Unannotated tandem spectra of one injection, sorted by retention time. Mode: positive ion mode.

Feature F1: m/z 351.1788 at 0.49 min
TOP (50-100%)	120.0818
HIGH (20-50%)	166.0862
MID (5-20%)	121.0848	181.0830	351.1829	163.0739
LOW (0-5%)	103.0554	149.0598	293.1330

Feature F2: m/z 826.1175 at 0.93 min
TOP (50-100%)	622.0298
HIGH (20-50%)	188.0712
MID (5-20%)	623.0313	205.0978
LOW (0-5%)	189.0744	209.0830

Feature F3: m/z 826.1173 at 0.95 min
TOP (50-100%)	622.0282
HIGH (20-50%)	188.0715
MID (5-20%)	623.0306	205.0983
LOW (0-5%)	209.0810	189.0746

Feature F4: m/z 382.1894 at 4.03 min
TOP (50-100%)	382.1901
MID (5-20%)	237.1107	133.0874	209.0786	379.6881	233.0684	89.0603	145.0149	303.1406	347.1656	305.1557	287.1464	195.0783	166.0529	189.0429	349.1861	183.0617	169.0867	123.0430	185.0975	223.0948

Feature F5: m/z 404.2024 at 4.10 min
TOP (50-100%)	404.2015
MID (5-20%)	391.1911	401.6956	255.1187	347.1664	393.2057	261.1320	349.1778	123.0797	123.0421
LOW (0-5%)	197.0775	233.0692	401.1879	305.1622	169.0888	193.0664	402.1970	161.0664	139.0070	392.1949	331.1758	379.1743	203.1064	376.2052	174.0726	207.0597	165.0514	183.0686	217.0802	133.0854	166.0617	303.1426

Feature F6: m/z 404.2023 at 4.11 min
TOP (50-100%)	404.2013
MID (5-20%)	123.0797	255.1196	139.0093	401.6970	305.1616	137.0586	99.0450	123.0414	197.0796	183.0671	391.1890	121.1038	277.0981
LOW (0-5%)	139.0759	141.0911

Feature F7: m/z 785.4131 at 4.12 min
TOP (50-100%)	785.4144
LOW (0-5%)	403.1934	209.0764	397.1799	329.1648	425.2140	156.0755	197.0775	255.1140	574.3456	179.1045	471.2502

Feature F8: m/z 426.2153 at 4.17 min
TOP (50-100%)	426.2160
MID (5-20%)	331.1749	423.2050	423.7065	181.0832	209.0760	233.0716	391.1974	111.0440	267.1194	349.1810	223.0987	183.0784
LOW (0-5%)	123.0820	393.2079	181.0512	424.2111	251.0931	401.1870	121.0668	277.1040	189.0498	249.1140	237.1053	109.0661	89.0621

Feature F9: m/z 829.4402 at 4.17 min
TOP (50-100%)	829.4401
LOW (0-5%)	419.1866	211.0974	431.1923	209.0796	123.0436	469.2377	427.1958	205.1252	267.1248

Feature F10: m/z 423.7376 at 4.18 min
TOP (50-100%)	223.0950	349.1814	219.0716	401.1938	237.1088	181.0819	157.0195	183.0743	255.0806	138.0290	393.2085	251.0667	87.0439	174.0741	303.1488	133.0869	189.0464	251.1216

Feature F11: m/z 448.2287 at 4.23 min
TOP (50-100%)	448.2281
MID (5-20%)	209.0773	349.1866	133.0861	419.2212	375.2085	445.7220	123.0828
LOW (0-5%)	153.0572	305.1588	139.0085	152.9887	283.1152	203.0716	423.2100	123.0427	113.0600	197.0812	347.1646	305.1112	189.0455	89.0610	446.2182

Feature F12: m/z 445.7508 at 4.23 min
TOP (50-100%)	123.0414	139.0068	435.2238	109.0646	261.1292	347.1653	97.0638	99.0436	393.2121	251.0929
HIGH (20-50%)	391.1906	123.0795	135.0798	209.0814	237.0831	227.1033	177.1147	195.0326	423.2030	153.0217	89.0625	181.0876	223.0934	377.2071	375.1947	436.2246	198.0816	437.2350	127.0443

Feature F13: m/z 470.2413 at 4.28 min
TOP (50-100%)	470.2415
MID (5-20%)	209.0792	267.1206	123.0435	283.1160	311.1518	435.2186	437.2318	265.1075	467.2336	195.0991	223.0944	295.1511	99.0441	467.7330	391.1894	381.1858
LOW (0-5%)	207.1027	181.0832	207.0616	323.1485	255.1151	139.0073	125.0221	137.0585	193.0868	468.2476	307.1141	166.0925	281.1395	197.0772	304.1372	269.1384	281.1059	347.1670	159.0790

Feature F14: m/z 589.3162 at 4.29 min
TOP (50-100%)	589.3121
MID (5-20%)	586.3027	586.8050	587.3038	133.0863
LOW (0-5%)	437.2366	89.0603	393.2080	349.1808	329.1585	305.1597	111.0439	134.0909	261.1317	267.1201	197.0789	327.1416	564.2918	243.1217	137.0618	477.2300	564.7936	177.1122	217.1097	283.1183	199.0970	365.1482	525.2947	587.8041	331.1725	565.2803	113.0606	175.0957	277.1028	233.0728	287.1367

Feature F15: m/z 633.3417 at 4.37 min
TOP (50-100%)	633.3380
MID (5-20%)	630.3287	630.8310	133.0869
LOW (0-5%)	631.3315	437.2379	89.0611	393.2123	177.1138	349.1833	333.0628	481.2614	631.8310	217.1047	87.0467	311.0801	305.1583	261.1302	287.1499	323.1476	155.0713	608.3192	325.1632	137.0573	134.0929	329.1621	239.1518	609.3065	197.0784	525.2809	608.8239	613.3418	394.2130	123.0443	131.0681	195.1239

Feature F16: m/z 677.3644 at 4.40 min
TOP (50-100%)	677.3641
MID (5-20%)	674.3547	133.0858	674.8554	675.3526	89.0600	393.2115
LOW (0-5%)	437.2348	177.1133	305.1599	525.2840	481.2679	155.0725	283.1721	652.3422	655.3528	375.2025	175.0979	349.1808	131.0710	267.1187	569.3162	295.1164	369.1580	90.0658	221.1324	417.2001	111.0449	652.8378	287.1475	420.2272	609.3148	415.1959	113.0578	261.1316	403.1959

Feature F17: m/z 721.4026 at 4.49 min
TOP (50-100%)	718.3823	718.8808	133.0866
HIGH (20-50%)	89.0608	719.3864	177.1128
MID (5-20%)	525.2889	393.2086	305.1589	719.8892	437.2327	155.0705	287.1527	481.2624	349.1835	419.2242	283.1744	261.1328	696.3753	111.0447	331.1766	99.0457	569.3163	697.3552	134.0892	175.0938	329.1595	113.0615	178.1177
LOW (0-5%)	131.0731	137.0583	375.2079	87.0454	696.8710	217.1081	323.1475

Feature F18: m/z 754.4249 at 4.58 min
TOP (50-100%)	133.0856	177.1124
HIGH (20-50%)	437.2322	89.0616	525.2857	481.2618	393.2108	569.3197	349.1815	261.1328	287.1494
MID (5-20%)	305.1583	613.3459	217.1024	570.3141	751.3993	209.0775	547.2747	239.1503	195.1269	137.0584	397.1884	331.1731	323.1508	482.2672	394.2193	441.1892	223.0941	243.1203	503.2973	175.0982	371.2284	526.2858	438.2428	725.3953	350.1858

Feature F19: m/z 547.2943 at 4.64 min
TOP (50-100%)	547.2879	545.2846
HIGH (20-50%)	437.2339	133.0871	481.2619	89.0601	123.0425	545.6187	111.0443	181.0832	525.2882	393.2154
MID (5-20%)	349.1838	195.1013	482.2670	209.0798	283.1136	526.2900	177.1106	271.1145	197.0799	137.0586	255.1177	269.1375	139.0076	251.1305	123.0837	267.1229	295.1168	223.0944	139.0791	305.1609	189.0449	169.0845	179.1072	233.0723

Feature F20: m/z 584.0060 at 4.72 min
TOP (50-100%)	89.0606	133.0875
HIGH (20-50%)	177.1117	209.0807	123.0420	267.1217	137.0591	558.0188
MID (5-20%)	323.1498	193.0858	525.2879	311.1467	181.0858	111.0446	569.3190	237.1118	87.0465	131.0702	325.1716	481.2574	139.0060	113.0611	183.0636	95.0494	437.2368	482.2549	295.1471	349.1823	329.1558	175.0974	281.1394	179.0742	138.0633	269.1389	134.0912	505.2742

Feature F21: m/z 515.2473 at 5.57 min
TOP (50-100%)	184.0742
HIGH (20-50%)	104.1081	512.3381	123.0430
MID (5-20%)	255.1222	197.0792	223.0931	267.1247	209.0784	177.0910	269.1368	251.1260	237.1091	139.0079	513.3361	193.0827	181.0836	195.1011	139.0764	494.3307	311.1473	95.0881	86.1000	137.0588	293.1391	293.1742	185.0752	329.1591	207.1026	253.1420	131.0731	183.0647	239.1267	253.1073	165.0891	209.0553

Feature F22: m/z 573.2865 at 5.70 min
TOP (50-100%)	285.2292	143.1188	123.0423
HIGH (20-50%)	197.0800	209.0781	181.0835	195.0989	329.1555	139.0753
MID (5-20%)	123.0832	237.1095	283.1207	113.0592	267.1224	223.0927	255.1181	573.2910	271.1143	311.2063	295.1518	286.2306	179.0696	269.1371	137.0583	211.0933	239.1261	253.1043	225.0759	109.0649	325.1619	169.0896	221.1153	253.1409	193.0825	137.0964	235.1337

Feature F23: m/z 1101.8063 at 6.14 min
TOP (50-100%)	416.2141
HIGH (20-50%)	248.1242	120.0813	136.0761	147.0776	398.2072	440.2136	702.3365
MID (5-20%)	270.1443	417.2172	130.0506	129.1028	230.1141	169.0977	216.0983	101.0721	594.2603	815.4277	544.2686	311.1705	441.2178	511.2461	381.1737	251.1073	398.1732	556.2698	217.0999	141.0663	685.3301	944.4701	377.1849	858.3506	234.1250	383.1945	594.7582	400.2197

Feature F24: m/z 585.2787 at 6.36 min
TOP (50-100%)	299.1393
HIGH (20-50%)	300.1428
MID (5-20%)	123.0431	209.0793	123.0823	323.1483	137.0585	181.0839	237.1116	197.0802	341.1581	193.0846	223.0927	271.1170	267.1226	97.0643	195.1021	329.1584	339.1762	221.1143	177.0879	301.1439	125.0208	283.1132
LOW (0-5%)	583.3043	121.0661	139.0081	325.1593	137.0979	235.1313	295.1117	311.1449	224.1050	165.0526	169.0862	251.0881

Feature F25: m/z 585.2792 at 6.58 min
TOP (50-100%)	299.1394
HIGH (20-50%)	123.0431	181.0845	329.1602
MID (5-20%)	300.1468	341.1566	97.0659	197.0796	295.1516	209.0808	137.0588	113.0607	223.0930	207.1003	123.0798	177.0907	253.1036	277.1762	255.1237	179.1053	121.1022	153.0915	235.1292	95.0841	237.1107	281.1371	339.1467	138.0632	165.0897	251.0905	325.1632	195.0970	163.0744	139.0759	135.0777	165.0547

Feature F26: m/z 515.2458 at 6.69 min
TOP (50-100%)	184.0742
MID (5-20%)	123.0431	123.0815	197.0794	125.0005	137.0597
LOW (0-5%)	139.0761	86.0969	267.1233	181.0845	237.1122	223.0938	209.0802	97.0655	195.1041	255.1196	269.1360	235.1284	121.0667	99.0433	253.1169	329.1596	193.0832	113.0603

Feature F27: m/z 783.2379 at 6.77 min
TOP (50-100%)	783.2378
HIGH (20-50%)	184.0740
LOW (0-5%)	185.0743	123.0424	237.1103	209.0772	197.0773	193.0839	181.0873	223.0982	255.1207	137.0577	267.1205	403.1956	139.0748	455.2307	413.1772	239.0895	239.1278

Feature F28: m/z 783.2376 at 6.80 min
TOP (50-100%)	184.0742	783.2388
MID (5-20%)	195.0991	185.0810	137.0582	123.0418	197.0820	209.0808	781.3852	123.0800	104.1098
LOW (0-5%)	483.2468	295.1505	283.1145	181.0837	255.1209	165.0920	237.1102	253.1065	239.1289

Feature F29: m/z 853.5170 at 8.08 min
TOP (50-100%)	853.5119	309.2790
MID (5-20%)	310.2838	181.0855	179.1064	133.0871	193.0860	123.0438	461.2400	195.1008	137.0576	89.0614	237.1115	281.1370	184.0736	255.1216	211.0957	269.1349	97.0667	177.1108	197.0852	139.0764	209.0804	99.0443	850.5113
LOW (0-5%)	251.1286	283.1196	311.1493	249.1109	325.1673	375.2019	223.0997	123.0809	263.1255	295.1147	287.1437

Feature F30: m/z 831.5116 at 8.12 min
TOP (50-100%)	309.2796	831.4995
HIGH (20-50%)	184.0747	123.0423
MID (5-20%)	197.0783	133.0855	415.1932	209.0797	137.0579	310.2829	253.1056	123.0796	828.4906	195.1025	237.1104	97.0663	829.3997	255.1201	181.0829	828.9966	455.2193	163.0753	399.2018	193.0850	223.0941	155.0694	211.0930	403.1902	283.1146	267.1229	457.2409	295.1515	251.1286	113.0624	329.1613	473.2345

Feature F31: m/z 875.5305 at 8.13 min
TOP (50-100%)	875.5266	309.2794
HIGH (20-50%)	123.0423
MID (5-20%)	197.0789	184.0748	195.1023	310.2812	123.0813	211.0942	873.4523	99.0455	133.0898	441.2052	181.0850	137.0565	89.0599	267.1146	253.1064	483.2585	385.1865	209.0783	445.2001	251.1295	461.1919	307.1529	439.2256	525.2858	131.0704	457.2043	121.0649	193.0858	381.1903	269.1352	403.1900	311.1487	515.2502

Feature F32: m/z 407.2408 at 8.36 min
TOP (50-100%)	407.2411
MID (5-20%)	184.0732	109.1015	351.1750	264.2691	193.0866
LOW (0-5%)	293.1347	181.0885	95.0857	97.0657	291.1539	123.0819	237.1160	405.2629	347.1822	91.0584	335.1871	183.0644	123.0411	124.0842	277.1381	161.0968	345.2397	123.1186	111.0849	135.1160	405.1862	99.0436	347.2294	149.1312	223.0970	191.0701	405.2233	109.0664	137.0959	275.1402

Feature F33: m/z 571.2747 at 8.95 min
TOP (50-100%)	569.4029	123.0420
HIGH (20-50%)	181.0856	329.1577	237.1098	255.1205	137.0582	197.0782	267.1226	195.0990	295.1537	209.0794	569.2902	283.1133	183.0641	179.1066	123.0800	311.1506	121.0640	251.1276	325.1644
MID (5-20%)	223.0966	253.1057	97.0667	269.1388	139.0753	179.0694	177.0918	165.0537	297.1346	313.1603	125.0218	265.1425	193.0833	239.0885	235.1291

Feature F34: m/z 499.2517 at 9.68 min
TOP (50-100%)	123.0418	237.1103	181.0840
HIGH (20-50%)	255.1213	197.0803	195.0995	179.0680	295.1490	177.0886	235.1330	253.1068	209.0805	251.1279	179.1046	267.1220	163.0743	137.0573	253.1437	123.0810	183.0634	191.0709	193.0870	499.2502	265.1051	121.0637	223.0950	351.1799	313.1652	309.1715	209.1147	311.1476
MID (5-20%)	137.0970	221.1161	325.1620	239.0884	139.0759

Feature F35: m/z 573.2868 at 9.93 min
TOP (50-100%)	329.1580	123.0420	181.0847	255.1214
HIGH (20-50%)	197.0780	571.4681	313.1632	311.1481	295.1519	123.0809	137.0582	237.1104	209.0774	97.0655	195.1009	179.1049	179.0696	235.1318	267.1210	573.2950	253.1066	153.0903	571.3035	309.1684	251.1254	223.0948	271.1154	327.1416	211.0949	193.0851	295.1158
MID (5-20%)	269.1349	113.0617	139.0737	293.1376	571.2684

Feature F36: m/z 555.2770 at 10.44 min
TOP (50-100%)	123.0433	181.0842	237.1131	123.0814	195.1000
HIGH (20-50%)	137.0581	209.0797	295.1518	311.1465	255.1232	197.0785	193.0834	295.1162	123.1178	251.1248	97.0657	235.1315	329.1559	253.1063	177.0885	309.1688	124.0860	223.0933	211.0965	163.0735	179.1051	251.0896	269.1367	267.1209	313.1626	553.2997	121.0638	555.2724	139.0734	253.1414	279.1218

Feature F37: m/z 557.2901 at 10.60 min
TOP (50-100%)	181.0847	123.0419	123.0821	197.0795	237.1103	195.1002	209.0801	557.2920	137.0574
HIGH (20-50%)	255.1214	124.0866	311.1487	253.1421	235.1317	295.1524	183.0638	179.1048	223.0972	313.1640	139.0763	97.0654	251.1259	329.1581	95.0864	169.0868	165.0921	179.0678	269.1378	121.1015	295.1152	267.1221	121.0639	293.1372	249.1103	165.0532	309.1305

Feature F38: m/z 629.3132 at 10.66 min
TOP (50-100%)	329.1584	123.0421
HIGH (20-50%)	181.0845	313.1623	123.0816	627.5328	209.0793	137.0582	255.1218	183.0648	195.1005	197.0801	237.1093	325.1628	193.0838	341.1575	211.0963
MID (5-20%)	309.1669	323.1480	369.1943	629.3130	627.3347	123.1172	253.1041	109.1028	267.1222	179.1056	97.0666	165.0905	169.0865	309.1345	124.0877	295.1508	327.1428	111.0801	139.0756

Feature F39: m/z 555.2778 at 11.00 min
TOP (50-100%)	124.0873	123.0811	123.0428	181.0840
HIGH (20-50%)	255.1235	237.1105	195.0990	97.0654	109.1009	179.1068	253.1075	223.0941	197.0801	295.1154	309.1292	137.0573	313.1607	121.1020	235.1319	311.1458	177.0885	165.0896	209.0795	277.1429	115.0759	295.1489	123.1170
MID (5-20%)	267.1197	251.1262	179.0665	553.2935	351.1783	109.0672	125.0592	139.0744	137.0958

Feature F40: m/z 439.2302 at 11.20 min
TOP (50-100%)	124.0871
HIGH (20-50%)	123.0811	121.1015	137.0972
MID (5-20%)	209.0781	123.0437	193.0844	237.1109	95.0857	97.0656	181.0829	109.1009	183.0646	221.1152	125.0928	235.1315	163.0757	195.1019	255.1185	437.2175	125.0598	439.2264	177.0884	135.1172	155.1086	123.1168	437.2455	161.1336	165.0542	225.0747	197.0792	179.1081	161.0969	381.1891	163.1484	149.0971

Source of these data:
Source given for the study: Homo sapiens
Mass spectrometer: maXis
This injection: method: C18 RP-UHPLC, positive polarity, Bruker maXis Impact; extract: ethanol
Title: CIAO C18-LC-MS/MS Positive Polarity
Repository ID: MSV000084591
